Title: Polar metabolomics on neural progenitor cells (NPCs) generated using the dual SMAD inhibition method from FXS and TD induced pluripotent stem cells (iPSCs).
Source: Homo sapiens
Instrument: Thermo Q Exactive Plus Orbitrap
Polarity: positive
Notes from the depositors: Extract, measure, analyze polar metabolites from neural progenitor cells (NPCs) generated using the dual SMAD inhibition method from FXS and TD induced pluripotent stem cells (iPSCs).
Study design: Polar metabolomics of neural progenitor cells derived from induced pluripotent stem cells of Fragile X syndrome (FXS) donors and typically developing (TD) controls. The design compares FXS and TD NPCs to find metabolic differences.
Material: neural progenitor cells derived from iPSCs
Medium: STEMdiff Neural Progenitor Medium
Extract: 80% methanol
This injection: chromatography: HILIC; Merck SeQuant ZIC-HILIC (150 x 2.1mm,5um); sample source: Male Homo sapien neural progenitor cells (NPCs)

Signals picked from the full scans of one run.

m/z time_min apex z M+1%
372.238 2.44 1.6e5 - -
608.248 2.46 5.2e5 - -
232.227 2.46 5.0e5 - -
315.143 2.46 2.9e5 - -
256.175 2.46 2.6e5 - -
446.260 2.46 2.0e5 - -
204.123 2.46 1.8e5 - -
386.217 2.46 1.7e5 - -
754.536 2.48 1.8e5 - -
798.541 2.53 8.8e4 - -
190.053 2.58 1.3e5 - -
112.076 2.58 8.1e4 - -
454.293 2.58 6.5e4 - -
280.162 2.58 6.4e4 - -
165.091 2.58 6.0e4 - -
139.050 2.58 5.8e4 - -
281.207 2.60 8.8e4 - -
203.183 2.63 6.1e4 - -
181.026 2.65 1.5e5 - -
326.378 2.65 1.1e5 - -
172.097 2.65 9.9e4 - -
388.393 2.65 7.7e4 - -
117.066 2.65 7.6e4 - -
148.097 2.65 7.0e4 - -
313.175 2.65 6.2e4 - -
153.102 2.65 6.1e4 - -
418.316 2.65 5.0e4 - -
768.588 2.65 4.7e4 - -
231.206 2.67 2.6e5 - -
267.145 2.67 8.3e4 - -
142.159 2.67 8.2e4 - -
158.118 2.67 7.1e4 - -
118.123 2.70 9.1e4 - -
178.108 2.70 6.9e4 - -
123.067 2.72 1.7e5 - -
208.100 2.72 8.5e4 - -
162.058 2.75 3.0e5 - -
281.116 2.75 1.5e5 - -
76.040 2.75 9.1e4 - -
169.086 2.75 5.5e4 - -
